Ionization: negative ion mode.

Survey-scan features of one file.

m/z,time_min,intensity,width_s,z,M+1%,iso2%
163.858,12.15,9.1e0,5,-,-,-
143.867,12.15,7.1e0,6,-,-,-
134.896,12.16,2.9e1,11,-,-,-
176.845,12.16,8.3e0,6,-,-,-
102.945,12.17,1.7e1,2,-,-,-
168.843,12.17,1.4e1,6,-,-,-
174.873,12.17,1.1e1,4,-,-,-
118.993,12.17,7.1e0,3,-,-,-
205.833,12.17,6.6e0,6,-,-,-
188.860,12.17,6.1e0,9,-,-,-
197.810,12.19,2.2e1,3,-,-,-
265.149,12.19,9.1e0,3,-,-,-
183.012,12.19,8.1e0,7,-,-,-
206.822,12.19,7.1e0,5,-,-,-
405.268,12.20,2.2e1,4,-,-,-
816.529,12.20,8.1e0,3,-,-,-
141.870,12.21,1.1e1,5,-,-,-
216.861,12.22,1.6e1,4,-,-,-
309.170,12.22,9.1e0,5,-,-,-
187.852,12.22,7.1e0,4,-,-,-
137.010,12.23,2.7e1,21,-,-,-
125.872,12.23,2.0e1,4,-,-,-
200.855,12.23,9.1e0,12,-,-,-
325.183,12.23,7.3e0,6,-,-,-
176.863,12.23,7.1e0,4,-,-,-
219.852,12.23,4.1e0,3,-,-,-
445.244,12.24,1.0e1,5,-,-,-
147.885,12.24,4.1e0,3,-,-,-
162.838,12.25,2.2e1,3,-,-,-
136.888,12.25,1.7e1,5,-,-,-
123.908,12.25,5.0e0,5,-,-,-
143.990,12.25,4.1e0,6,-,-,-
132.898,12.25,3.0e0,5,-,-,-
134.899,12.26,2.7e1,5,-,-,-
102.951,12.26,1.7e1,6,-,-,-
209.831,12.26,5.1e0,5,-,-,-
160.846,12.28,2.1e1,4,-,-,-
405.271,12.29,1.8e1,2,-,-,-
311.169,12.29,1.7e1,4,-,-,-
168.839,12.29,1.3e1,9,-,-,-
206.978,12.29,1.3e1,3,-,-,-
199.801,12.29,1.0e1,4,-,-,-
265.155,12.30,1.0e1,3,-,-,-
113.925,12.30,8.1e0,6,-,-,-
178.973,12.30,5.1e0,4,-,-,-
485.282,12.30,2.1e1,4,-,-,-
162.990,12.30,1.0e1,5,-,-,-
118.932,12.30,8.6e0,5,-,-,-
325.186,12.30,7.1e0,5,-,-,-
174.827,12.30,7.0e0,6,-,-,-
117.928,12.31,2.9e1,5,-,-,-
172.832,12.31,1.8e1,13,-,-,-
153.868,12.31,8.1e0,6,-,-,-
208.825,12.31,5.1e0,6,-,-,-
125.877,12.32,2.3e1,12,-,-,-
100.932,12.33,3.8e1,18,-,-,-
125.929,12.35,2.5e1,6,-,-,-
183.017,12.35,1.2e1,4,-,-,-
155.866,12.35,8.1e0,4,-,-,-
168.988,12.35,5.1e0,4,-,-,-
311.169,12.36,3.5e1,4,-,-,-
170.836,12.36,2.3e1,6,-,-,-
195.810,12.36,1.7e1,13,-,-,-
136.894,12.36,1.6e1,7,-,-,-
485.275,12.38,2.3e1,4,-,-,-
101.935,12.38,1.2e1,4,-,-,-
173.871,12.38,6.1e0,6,-,-,-
100.934,12.39,3.7e1,4,-,-,-
125.879,12.39,1.6e1,4,-,-,-
174.828,12.39,6.9e0,3,-,-,-
145.930,12.40,1.0e1,5,-,-,-
127.868,12.41,2.0e1,4,-,-,-
160.847,12.41,2.0e1,7,-,-,-
118.995,12.41,6.1e0,9,-,-,-
206.974,12.41,1.5e1,11,-,-,-
134.894,12.42,3.0e1,30,-,-,-
143.864,12.42,7.1e0,4,-,-,-
197.812,12.43,1.9e1,3,-,-,-
405.272,12.44,2.0e1,3,-,-,-
144.921,12.44,1.4e1,8,-,-,-
137.008,12.45,3.3e1,9,-,-,-
114.934,12.45,1.6e1,12,-,-,-
134.986,12.45,1.2e1,5,-,-,-
176.852,12.46,8.1e0,5,-,-,-
159.877,12.46,1.1e1,3,-,-,-
241.796,12.46,4.1e0,6,-,-,-
172.829,12.48,1.8e1,5,-,-,-
102.947,12.48,1.6e1,10,-,-,-
341.730,12.48,4.4e0,5,-,-,-
311.174,12.50,3.9e1,10,-,-,-
199.850,12.50,1.9e1,5,-,-,-
125.876,12.51,2.1e1,7,-,-,-
168.836,12.53,1.5e1,5,-,-,-
205.842,12.53,8.1e0,4,-,-,-
313.101,12.53,4.1e0,4,-,-,-
136.894,12.54,2.1e1,7,-,-,-
161.871,12.55,1.0e1,4,-,-,-
101.930,12.56,9.1e0,7,-,-,-
339.211,12.56,6.1e0,4,-,-,-
128.930,12.57,5.1e0,4,-,-,-
311.167,12.58,3.3e1,5,-,-,-
183.018,12.58,9.5e0,7,-,-,-
206.977,12.59,1.2e1,2,-,-,-
208.827,12.59,7.1e0,5,-,-,-
309.167,12.60,7.1e0,4,-,-,-
406.266,12.60,6.1e0,4,-,-,-
172.832,12.61,2.4e1,7,-,-,-
141.873,12.61,9.1e0,3,-,-,-
178.867,12.61,6.8e0,4,-,-,-
113.927,12.62,5.7e0,3,-,-,-
160.846,12.63,1.7e1,4,-,-,-
486.279,12.63,1.3e1,4,-,-,-
128.934,12.63,6.7e0,3,-,-,-
265.151,12.63,6.1e0,5,-,-,-
150.921,12.63,5.1e0,5,-,-,-
162.839,12.64,1.9e1,14,-,-,-
199.853,12.65,2.2e1,7,-,-,-
309.180,12.67,1.1e1,6,-,-,-
183.015,12.67,1.1e1,9,-,-,-
312.176,12.67,8.1e0,5,-,-,-
113.919,12.67,4.1e0,5,-,-,-
103.922,12.68,7.1e0,2,-,-,-
144.925,12.68,1.3e1,4,-,-,-
250.142,12.68,5.1e0,3,-,-,-
175.863,12.68,3.0e0,5,-,-,-
197.809,12.69,2.3e1,9,-,-,-
134.987,12.70,9.1e0,6,-,-,-
129.930,12.70,3.0e0,6,-,-,-
170.832,12.71,2.5e1,4,-,-,-
101.926,12.71,5.1e0,5,-,-,-
125.927,12.74,1.9e1,10,-,-,-
184.862,12.74,8.1e0,4,-,-,-
300.876,12.74,6.1e0,2,-,-,-
141.869,12.74,1.0e1,5,-,-,-
197.856,12.74,6.1e0,3,-,-,-
207.841,12.75,6.1e0,7,-,-,-
265.144,12.76,9.1e0,7,-,-,-
405.265,12.77,1.8e1,6,-,-,-
137.010,12.78,2.8e1,5,-,-,-
174.864,12.78,1.1e1,6,-,-,-
183.020,12.78,8.1e0,6,-,-,-
113.932,12.78,7.1e0,5,-,-,-
102.945,12.79,2.1e1,10,-,-,-
153.873,12.79,5.1e0,4,-,-,-
114.936,12.79,1.6e1,10,-,-,-
206.974,12.80,1.0e1,6,-,-,-
325.189,12.80,8.1e0,4,-,-,-
241.796,12.80,6.1e0,5,-,-,-
144.920,12.81,1.7e1,4,-,-,-
125.875,12.81,1.6e1,4,-,-,-
134.896,12.83,2.9e1,13,-,-,-
112.987,12.83,1.3e1,7,-,-,-
173.868,12.83,6.8e0,5,-,-,-
170.836,12.84,2.4e1,6,-,-,-
175.871,12.85,6.1e0,5,-,-,-
405.276,12.85,1.8e1,9,-,-,-
195.812,12.85,1.4e1,3,-,-,-
101.933,12.85,1.3e1,3,-,-,-
118.904,12.85,7.6e0,3,-,-,-
406.273,12.85,5.1e0,9,-,-,-
171.875,12.85,3.5e0,5,-,-,-
117.929,12.86,3.3e1,31,-,-,-
199.855,12.86,2.0e1,8,-,-,-
162.843,12.86,1.9e1,10,-,-,-
182.862,12.86,8.5e0,5,-,-,-
145.931,12.86,6.1e0,5,-,-,-
171.901,12.86,5.9e0,5,-,-,-
130.934,12.86,4.1e0,5,-,-,-
102.945,12.87,1.3e1,4,-,-,-
161.860,12.87,1.1e1,4,-,-,-
208.827,12.87,9.5e0,3,-,-,-
141.870,12.88,7.9e0,9,-,-,-
163.868,12.89,1.1e1,7,-,-,-
162.986,12.89,1.0e1,4,-,-,-
135.900,12.89,9.1e0,7,-,-,-
465.308,12.89,5.1e0,6,-,-,-
217.860,12.89,4.1e0,5,-,-,-
162.838,12.90,1.8e1,5,-,-,-
174.830,12.90,1.1e1,12,-,-,-
187.975,12.90,7.0e0,4,-,-,-
207.835,12.90,6.1e0,4,-,-,-
103.916,12.91,6.1e0,7,-,-,-
172.834,12.92,2.3e1,4,-,-,-
102.947,12.92,1.1e1,5,-,-,-
136.890,12.93,1.4e1,3,-,-,-
421.224,12.93,7.1e0,7,-,-,-
113.927,12.95,8.1e0,5,-,-,-
118.928,12.95,7.1e0,4,-,-,-
309.169,12.96,1.7e1,5,-,-,-
172.831,12.96,2.2e1,4,-,-,-
216.854,12.96,1.6e1,6,-,-,-
815.507,12.96,1.2e1,3,-,-,-
125.929,12.97,1.9e1,6,-,-,-
279.165,12.97,5.1e0,5,-,-,-
160.845,12.98,1.9e1,4,-,-,-
200.853,12.99,1.5e1,11,-,-,-
325.188,12.99,1.2e1,7,-,-,-
353.200,12.99,8.1e0,5,-,-,-
197.857,12.99,5.1e0,5,-,-,-
405.270,13.00,2.1e1,5,-,-,-
